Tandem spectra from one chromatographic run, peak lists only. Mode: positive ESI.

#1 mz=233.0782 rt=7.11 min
intense, > 30 % | 233.0759
moderate, 5–30 % | 174.0826	175.1458	192.0936	213.9489	228.8818
faint, ≤ 5 % | 221.8860

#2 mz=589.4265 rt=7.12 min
intense, > 30 % | 589.4265
moderate, 5–30 % | 111.1151	140.9942	155.1123	201.1178	220.1422	223.1486	251.1577	263.1808	267.1566	311.1440	319.6995	337.1024	403.2495	410.3572	515.3568	567.3343	587.4028

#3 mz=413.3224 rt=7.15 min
intense, > 30 % | 413.3210
moderate, 5–30 % | 184.0725	185.1223	189.1515	197.1357	203.1677	225.0445	225.2208	227.0506	237.1408	257.1165	263.2130	265.8008	354.3127	393.2319	395.3005	411.3042	411.3490

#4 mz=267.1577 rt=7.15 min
intense, > 30 % | 267.1570
moderate, 5–30 % | 110.1034	111.1150	125.0830	149.0611	153.0604	191.1066	207.1353	215.1535	231.1439	232.2109	249.1495	249.2235	251.0377	265.1454

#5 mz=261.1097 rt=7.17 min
intense, > 30 % | 261.1116
moderate, 5–30 % | 107.0818	197.0965	209.1455	220.0799	227.1674	233.9071

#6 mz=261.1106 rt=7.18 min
intense, > 30 % | 261.1108
moderate, 5–30 % | 99.1124	173.9669	227.1705	243.2144	259.2827

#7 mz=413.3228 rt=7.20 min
intense, > 30 % | 133.0688	145.0954	413.3208
moderate, 5–30 % | 155.1121	171.1130	225.0384	247.2373	250.1454	251.0313	252.1653	285.0091	291.0657	292.2289	295.2495	349.2886	391.8390	395.3434	397.3040

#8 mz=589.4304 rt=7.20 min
intense, > 30 % | 589.4244
moderate, 5–30 % | 147.1247	177.1623	189.9383	197.1301	259.1288	261.0752	262.1187	317.1659	374.3004	405.3446	411.3561	475.3843	481.2926	497.2847	572.4301	586.9532	587.3746

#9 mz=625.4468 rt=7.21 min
intense, > 30 % | 146.1070	149.1364	165.1277	201.1345	215.1420	229.1604	297.2237	437.3414	438.3436	589.4210	607.4245	625.4442
moderate, 5–30 % | 137.1337	199.1652	219.1002	314.2143	442.7688	623.3718

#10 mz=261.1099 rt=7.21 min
intense, > 30 % | 261.1097
moderate, 5–30 % | 99.0846	174.0062	225.1519	245.1343	259.1640

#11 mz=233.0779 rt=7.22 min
intense, > 30 % | 233.0790
moderate, 5–30 % | 132.9952	164.9870	174.1008	191.9967	211.2164	217.1061

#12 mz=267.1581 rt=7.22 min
intense, > 30 % | 267.1556
moderate, 5–30 % | 97.0965	117.0726	165.1277	251.1574

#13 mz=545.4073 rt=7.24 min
intense, > 30 % | 337.1050	545.4008
moderate, 5–30 % | 179.1108	186.1210	191.1013	203.1707	204.1427	205.0799	207.1412	248.0995	299.2498	338.1064	383.2851	387.2535	399.2976	451.2832	525.3236	527.4299

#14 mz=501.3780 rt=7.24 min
intense, > 30 % | 501.3785
moderate, 5–30 % | 95.0529	121.0624	129.0542	149.0977	161.1297	189.1133	189.1315	245.1161	310.6807	315.1905	359.1991	383.3163	465.3004	467.3401	469.3040	499.3658	499.3739

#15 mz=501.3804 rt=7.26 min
intense, > 30 % | 129.0747	355.2842	356.2916	438.2225	481.3965	499.3320	499.3829	501.3740
moderate, 5–30 % | 125.0967	169.1186	183.0287	201.0899	211.1301	287.1859	315.1797	321.2473	384.2491	443.2227

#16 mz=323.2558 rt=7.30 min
intense, > 30 % | 323.2564
moderate, 5–30 % | 153.1298	161.1476	207.1358	213.9697	217.1949	218.8680	264.2356	272.1736	287.0847	295.0484	313.1924	321.2331

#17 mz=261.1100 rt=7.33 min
intense, > 30 % | 261.1125
moderate, 5–30 % | 95.0861	109.1009	123.1222	133.9643	139.1115	191.1457	197.0189	202.1391	207.1385	218.0646	227.1532	243.2307	244.1603	245.2319	255.9211	259.2772

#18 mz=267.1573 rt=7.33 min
intense, > 30 % | 267.1566
moderate, 5–30 % | 153.1225	166.9914	190.1338	196.9490	211.1448	249.1614
faint, ≤ 5 % | 197.1587

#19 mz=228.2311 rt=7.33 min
intense, > 30 % | 228.2306
moderate, 5–30 % | 99.0433	105.0334	121.8681	128.0790	134.0957	135.0776	157.9806	167.1433	173.1358	191.1470	193.1332	195.0531	204.0207	209.1557

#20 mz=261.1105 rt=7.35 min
intense, > 30 % | 261.1120
moderate, 5–30 % | 95.0860	97.1007	105.0721	161.0970	244.2285	245.2342

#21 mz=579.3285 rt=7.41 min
intense, > 30 % | 180.9887	234.9993	262.9941	579.3299
moderate, 5–30 % | 101.0209	188.9945	216.9922	219.0051	244.9833	319.0611	337.1060	375.1228	393.1161	449.1914	450.3188	505.2162	505.2570	523.2675

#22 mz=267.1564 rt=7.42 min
intense, > 30 % | 249.1497	267.1546
moderate, 5–30 % | 115.0732	137.1032	151.0763	189.1297	204.1739	207.1355	218.9855	220.7691	221.9247
faint, ≤ 5 % | 153.1813

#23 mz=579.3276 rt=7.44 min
intense, > 30 % | 180.9913	234.9990	244.9836	262.9948	579.3289
moderate, 5–30 % | 191.0104	207.0054	216.9893	219.0048	237.0538	281.0035	319.0585	349.1779	449.1407	449.1925	505.2619	506.2582	523.2667

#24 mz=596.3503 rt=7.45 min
intense, > 30 % | 180.9863	233.0585	234.9989	244.9803	262.9944	579.3323	580.3278	581.3370
moderate, 5–30 % | 96.0886	102.0604	177.1281	207.1355	210.8869	211.1232	219.2096	420.4179	556.2515	580.3818

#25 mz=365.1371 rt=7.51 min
intense, > 30 % | 365.1360
moderate, 5–30 % | 115.0818	135.1237	198.9970	231.0291	293.0572	308.1935	309.1942	319.2584	331.1848	348.3259	361.1191	363.3111

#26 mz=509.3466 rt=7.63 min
intense, > 30 % | 509.3469
moderate, 5–30 % | 83.0873	125.1030	137.0633	165.0561	173.1351	177.1649	181.1605	185.1113	195.1275	197.0853	203.1732	211.1353	214.1118	237.1375	337.1069	427.3468	506.3763

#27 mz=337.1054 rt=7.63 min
intense, > 30 % | 337.1028
moderate, 5–30 % | 183.1171	183.1656	185.0138	197.2139	223.0947	272.1794	278.1453	281.1358	295.1672	307.0437	314.2037	317.1298	320.2049	335.1880	335.3067
faint, ≤ 5 % | 170.1816

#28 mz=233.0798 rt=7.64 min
intense, > 30 % | 233.0793
moderate, 5–30 % | 215.1241
faint, ≤ 5 % | 128.4642

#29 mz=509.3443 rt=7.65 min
intense, > 30 % | 509.3460
moderate, 5–30 % | 133.0826	133.1170	151.1520	177.1067	189.0008	191.1121	193.1216	197.1553	209.1378	211.1327	449.3433	473.3309	493.3137	493.4110	494.3670	494.4102	507.3039

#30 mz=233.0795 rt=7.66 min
intense, > 30 % | 233.0784
moderate, 5–30 % | 233.0370

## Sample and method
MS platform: maXis
Study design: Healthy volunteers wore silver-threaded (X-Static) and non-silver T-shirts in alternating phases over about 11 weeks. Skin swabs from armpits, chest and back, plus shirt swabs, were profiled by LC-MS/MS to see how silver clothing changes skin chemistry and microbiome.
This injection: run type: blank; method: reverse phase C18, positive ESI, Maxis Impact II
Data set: Lululemon clothes study
